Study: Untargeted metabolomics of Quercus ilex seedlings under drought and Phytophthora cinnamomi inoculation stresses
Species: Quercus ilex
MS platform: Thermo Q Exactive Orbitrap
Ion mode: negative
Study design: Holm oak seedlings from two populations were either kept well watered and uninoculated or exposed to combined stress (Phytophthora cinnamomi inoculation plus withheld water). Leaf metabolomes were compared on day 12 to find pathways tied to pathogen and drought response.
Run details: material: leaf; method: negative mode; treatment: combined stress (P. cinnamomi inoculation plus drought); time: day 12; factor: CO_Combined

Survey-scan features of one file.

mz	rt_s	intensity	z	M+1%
290.946	43	8.0e5	-	-
213.001	43	6.8e5	-	-
361.058	43	6.5e5	-	-
111.009	43	8.2e6	-	-
289.936	43	4.2e6	1	4
253.093	43	3.8e6	-	-
310.978	43	2.9e6	1	8
130.051	43	1.9e6	-	-
191.029	43	1.6e6	-	-
405.028	43	1.3e6	1	17
259.007	43	9.7e5	-	-
217.016	43	6.7e5	-	-
113.989	43	6.6e6	-	-
78.959	43	4.5e6	-	-
341.907	43	1.8e6	-	-
191.011	43	1.7e6	-	-
75.009	44	1.2e6	-	-
342.044	45	7.6e5	-	-
251.077	45	3.5e6	1	11
168.066	45	1.1e6	1	13
78.959	45	4.8e6	-	-
290.088	45	1.1e6	1	15
349.054	45	6.8e5	-	-
130.051	46	2.1e6	-	-
275.038	46	1.8e6	-	-
131.035	46	1.2e6	-	-
196.022	46	3.4e6	1	8
257.078	46	1.3e6	1	12
279.060	46	1.1e6	-	-
175.025	46	7.7e5	-	-
247.994	46	3.6e6	-	-
227.960	46	7.9e5	-	-
308.098	46	7.4e5	-	-
616.553	46	7.2e5	-	-
160.061	47	1.7e6	-	-
133.050	47	3.1e6	-	-
113.024	47	2.3e6	-	-
272.958	47	8.2e5	-	-
126.936	47	1.4e6	-	-
142.051	47	1.1e6	-	-
173.082	47	7.0e5	-	-
78.959	48	5.1e6	-	-
187.025	48	2.0e6	-	-
113.556	48	6.9e5	-	-
128.933	48	8.6e5	-	-
616.052	48	1.1e6	1	29
391.030	49	6.7e5	-	-
73.029	49	6.5e5	-	-
236.978	49	1.6e6	-	-
214.996	49	1.3e6	-	-
75.009	49	1.1e6	-	-
98.974	49	6.7e5	-	-
78.959	50	4.9e6	-	-
143.035	50	1.4e6	-	-
243.062	50	8.5e5	-	-
142.975	51	2.1e6	-	-
112.982	51	2.1e6	-	-
176.936	52	4.4e6	-	-
117.929	52	1.3e6	-	-
180.066	52	1.0e6	-	-
185.006	52	7.2e5	-	-
314.905	53	1.3e6	-	-
292.923	53	7.5e5	-	-
198.918	53	6.6e5	-	-
113.024	54	1.7e6	-	-
128.035	55	2.3e6	-	-
78.959	55	5.0e6	-	-
75.009	56	8.7e5	-	-
142.975	58	2.2e6	-	-
75.009	60	9.0e5	-	-
154.928	60	8.5e5	-	-
132.868	60	6.8e5	-	-
96.960	61	3.7e6	-	-
125.024	62	1.6e6	-	-
75.009	63	9.4e5	-	-
125.024	64	2.8e6	-	-
142.975	65	1.8e6	-	-
125.024	65	2.7e6	-	-
185.009	66	8.9e5	-	-
113.555	66	7.4e5	-	-
161.045	66	4.3e6	-	-
78.959	67	4.7e6	-	-
113.555	67	7.7e5	-	-
75.009	67	9.3e5	-	-
112.420	69	7.2e5	-	-
78.959	69	4.4e6	-	-
513.088	70	1.2e6	1	25
101.024	70	1.2e6	-	-
123.009	72	1.6e6	-	-
231.027	72	8.1e5	-	-
142.975	72	1.8e6	-	-
125.024	72	3.1e6	1	8
266.991	73	2.8e6	-	-
339.035	73	8.4e5	-	-
166.998	74	1.6e6	1	10
125.024	74	3.0e6	-	-
113.556	75	6.6e5	-	-
112.982	75	2.3e6	-	-
133.050	76	8.3e6	1	6
295.103	76	2.1e6	1	13
561.022	76	1.3e6	2	50
599.019	77	7.8e5	2	48
133.014	78	2.2e6	-	-
142.975	78	1.5e6	-	-
200.056	78	2.4e6	-	-
549.023	78	1.1e6	-	-
78.959	78	4.1e6	-	-
329.087	79	9.0e5	1	19
78.959	80	4.1e6	-	-
532.049	80	4.8e6	2	55
645.188	80	9.9e5	1	31
75.009	80	8.3e5	-	-
78.959	81	4.3e6	-	-
142.975	81	1.8e6	-	-
331.067	81	9.9e5	1	18
165.055	81	7.1e5	-	-
533.052	82	1.0e6	-	-
147.066	83	2.0e6	1	8
78.959	83	3.8e6	-	-
101.024	83	9.6e5	-	-
78.959	84	4.2e6	-	-
664.069	85	1.2e6	2	69
697.557	85	1.1e6	2	53
182.046	85	7.2e5	-	-
685.057	86	1.1e6	2	66
746.044	86	8.1e5	2	71
735.053	86	3.8e6	2	68
687.569	86	2.4e6	-	-
697.056	86	1.7e6	1	34
858.102	86	1.4e6	2	80
735.523	86	6.9e5	2	90
116.928	86	6.9e6	-	-
637.057	87	9.9e5	-	-
78.959	87	3.8e6	-	-
391.030	88	2.8e6	1	14
783.068	88	3.4e6	1	41
648.207	88	9.4e5	-	-
391.532	89	1.1e6	2	37
116.928	89	6.6e6	-	-
647.203	89	3.5e6	-	-
773.091	90	8.8e5	2	77
186.077	90	1.3e6	-	-
439.028	90	9.2e5	1	17
458.063	90	9.0e5	1	16
685.125	90	8.7e5	-	-
113.556	90	7.0e5	-	-
345.071	90	2.7e6	-	-
101.024	91	1.0e6	-	-
487.989	91	9.8e5	-	-
687.141	91	7.4e6	1	32
457.060	91	4.4e6	-	-
442.992	91	2.3e6	-	-
112.420	91	6.8e5	-	-
391.088	91	6.7e5	-	-
341.051	92	5.6e6	1	16
377.072	92	4.3e6	1	16
365.048	92	3.4e6	-	-
463.026	92	2.7e6	1	19
411.054	92	2.0e6	-	-
379.043	92	6.9e5	-	-
709.122	92	6.6e5	-	-
201.040	92	2.1e6	-	-
441.984	92	6.7e5	-	-
205.035	92	1.8e6	-	-
116.928	93	6.6e6	-	-
78.959	94	4.2e6	-	-
116.928	96	8.2e6	-	-
78.959	96	4.3e6	-	-
112.419	96	6.5e5	-	-
133.014	96	1.9e6	-	-
142.975	96	1.6e6	-	-
101.024	96	1.1e6	-	-
78.959	97	4.5e6	-	-
421.135	98	1.1e6	1	23
78.959	99	4.4e6	-	-
142.975	99	1.7e6	-	-
87.009	99	8.8e5	-	-
265.093	101	1.6e6	1	13
465.020	102	7.8e5	-	-
526.007	103	1.1e6	1	21
633.073	103	1.0e6	1	28
515.518	103	7.8e5	-	-
78.959	103	4.7e6	-	-
477.019	103	1.6e6	2	49
331.067	103	1.0e6	-	-
466.530	104	7.2e6	1	9
933.063	104	2.3e6	1	46
515.016	104	1.6e6	1	17
538.489	104	8.8e5	2	53
147.066	104	1.6e6	1	8
78.959	106	4.5e6	-	-
645.188	108	8.4e5	-	-
101.024	108	1.0e6	-	-
142.975	110	1.9e6	-	-
113.556	110	6.5e5	-	-
785.074	111	8.4e5	-	-
783.068	111	7.5e6	-	-
881.045	111	1.2e6	1	40
391.030	111	4.2e6	2	41
101.024	111	9.6e5	-	-
78.959	112	4.7e6	-	-
536.069	112	2.7e6	2	48
87.009	112	9.3e5	-	-
784.071	112	2.9e6	-	-
205.035	112	1.4e6	1	9
167.035	112	1.1e6	1	12
142.975	114	1.9e6	-	-
116.928	114	8.1e6	-	-
401.108	115	2.5e6	1	23
142.975	116	2.1e6	-	-
147.066	116	1.7e6	-	-
117.056	120	2.9e6	-	-
75.009	120	8.0e5	-	-
173.082	120	6.7e5	-	-
865.198	121	1.3e6	1	51
343.067	123	6.9e6	1	16
441.044	123	1.5e6	1	18
78.959	123	4.8e6	-	-
117.056	123	3.1e6	-	-
142.975	123	1.9e6	-	-
671.060	123	1.2e6	2	76
75.009	123	7.1e5	-	-
532.049	123	1.6e6	2	63
111.009	123	7.2e5	-	-
101.024	124	9.6e5	-	-
142.975	125	2.0e6	-	-
576.053	125	2.0e6	2	44
527.064	126	8.4e6	2	54
538.055	126	9.0e5	2	52
75.009	127	7.8e5	-	-
75.009	128	7.7e5	-	-
142.975	131	1.9e6	-	-
75.009	133	7.4e5	-	-
113.555	134	6.9e5	-	-
112.420	134	6.9e5	-	-
78.959	134	4.8e6	-	-
101.024	134	9.4e5	-	-
87.009	135	8.3e5	-	-
75.009	135	7.5e5	-	-
113.989	135	7.3e6	-	-
228.051	136	1.0e6	1	10
373.054	136	7.3e5	-	-
403.043	136	3.0e6	1	19
303.051	136	1.3e6	-	-
153.019	137	4.8e6	-	-
419.059	137	4.1e6	1	20
341.043	137	1.9e6	1	17
78.959	137	4.6e6	-	-
142.975	137	1.9e6	-	-
132.868	137	1.1e6	-	-
96.972	137	7.3e5	-	-
421.135	138	4.5e6	1	19
112.982	138	2.4e6	-	-
385.135	138	1.7e6	1	19
473.106	138	1.2e6	-	-
75.009	139	8.4e5	-	-
101.024	139	8.3e5	-	-
401.108	140	1.1e6	1	24
78.959	140	4.5e6	-	-
181.050	140	1.1e6	1	11
153.019	141	5.9e6	-	-
142.975	142	1.8e6	-	-
131.035	142	1.5e6	1	7
78.959	142	4.7e6	-	-
691.107	142	8.0e5	1	35
593.130	142	4.0e6	1	35
112.420	143	8.0e5	-	-
113.555	143	8.0e5	-	-
142.975	145	2.1e6	-	-
295.103	145	1.5e6	1	12
75.009	145	7.3e5	-	-
173.082	146	2.1e6	1	10
117.929	147	1.2e6	-	-
75.009	148	6.8e5	-	-
279.108	149	1.4e6	1	14
78.959	149	4.9e6	-	-
112.420	151	7.3e5	-	-
78.959	151	4.8e6	-	-
536.070	151	3.9e6	2	59
146.938	152	1.1e6	-	-
117.929	152	1.2e6	-	-
602.564	152	1.1e6	2	48
78.959	153	4.4e6	-	-
113.556	154	7.7e5	-	-
78.959	154	4.9e6	-	-
117.929	154	1.2e6	-	-
75.009	155	7.1e5	-	-
301.056	156	1.6e6	1	13
101.024	157	7.9e5	-	-
423.033	157	7.0e5	1	20
325.056	157	4.4e6	1	16
439.049	157	7.2e5	1	24
78.959	158	5.0e6	-	-
89.024	159	1.7e6	-	-
75.009	159	7.0e5	-	-
239.903	159	7.9e5	-	-
142.975	160	2.0e6	-	-
89.024	161	1.6e6	-	-
87.009	161	6.8e5	-	-
117.929	161	1.2e6	-	-
78.959	161	4.9e6	-	-
96.960	162	2.3e6	-	-
117.929	162	1.1e6	-	-
451.145	163	3.2e6	-	-
503.117	163	9.7e5	1	26
113.555	163	6.7e5	-	-
91.004	164	7.7e6	-	-
147.066	165	5.3e6	-	-
78.959	165	5.1e6	-	-
196.894	165	2.2e6	-	-
216.928	165	4.6e6	-	-
176.936	165	3.7e6	-	-
198.936	165	3.3e6	-	-
204.902	165	1.4e6	-	-
117.929	165	1.3e6	-	-
314.905	165	1.3e6	-	-
291.874	165	8.5e5	-	-
113.556	165	7.7e5	-	-
112.420	165	7.6e5	-	-
75.009	166	6.9e5	-	-
198.918	166	8.2e5	-	-
96.960	167	2.4e6	-	-
190.928	167	2.0e6	-	-
154.928	167	1.1e6	-	-
112.982	167	2.2e6	-	-
75.009	168	7.4e5	-	-
142.975	168	2.1e6	-	-
87.009	168	7.4e5	-	-
247.858	168	7.2e5	-	-
78.959	169	5.1e6	-	-
284.916	169	7.9e5	-	-
113.555	170	6.9e5	-	-
98.974	170	6.8e5	-	-
78.959	171	5.3e6	-	-
112.419	171	9.0e5	-	-
113.556	171	8.9e5	-	-
207.931	171	4.4e6	-	-
142.975	172	2.0e6	-	-
285.908	172	8.3e5	-	-
89.024	173	1.5e6	-	-
75.009	173	7.6e5	-	-
241.892	174	4.4e6	-	-
153.056	174	3.5e6	-	-
309.879	174	8.8e5	-	-
101.024	174	8.2e5	-	-
112.420	174	7.5e5	-	-
113.555	175	7.5e5	-	-
78.959	176	5.0e6	-	-
75.009	176	8.4e5	-	-
180.973	176	6.7e5	-	-
145.931	178	1.2e6	-	-
235.926	179	6.3e6	-	-
232.944	179	1.2e6	-	-
132.868	179	1.0e6	-	-
248.960	180	1.1e6	-	-
156.066	182	2.7e6	-	-
89.024	182	1.6e6	-	-
198.077	182	1.5e6	1	10
153.056	183	6.6e6	1	9
475.033	183	1.3e6	-	-
591.156	183	9.2e5	1	28
316.032	183	1.6e6	2	36
633.073	183	2.7e6	1	30
96.960	183	1.5e6	-	-
113.556	183	8.1e5	-	-
701.070	184	7.0e5	2	67
112.420	184	9.4e5	-	-
113.555	184	9.0e5	-	-
78.959	184	4.1e6	-	-
309.119	184	1.5e6	1	15
75.009	184	7.7e5	-	-
145.931	185	9.9e5	-	-
746.094	185	3.5e6	2	81
113.989	186	7.0e6	-	-
142.975	186	1.5e6	-	-
527.064	187	3.6e6	2	53
735.053	187	1.2e6	2	74
680.101	188	1.5e6	2	80
325.056	188	2.8e6	1	16
697.056	188	1.1e6	2	72
89.024	188	1.6e6	-	-
113.555	188	8.2e5	-	-
830.097	189	7.9e5	2	93
142.975	189	1.4e6	-	-
550.031	190	9.4e5	2	61
113.555	190	7.5e5	-	-
393.049	191	2.1e6	1	16
96.960	191	1.3e6	-	-
782.060	192	2.2e6	2	66
881.193	192	9.1e5	1	43
116.928	192	8.2e6	-	-
218.103	192	2.1e6	1	12
215.033	192	8.4e5	-	-
610.059	193	4.0e6	2	56
401.108	193	2.4e6	1	24
185.043	194	1.1e6	1	10
112.982	194	2.4e6	-	-
299.077	194	6.8e5	1	13
611.066	195	2.5e6	2	58
881.045	195	1.3e6	1	38
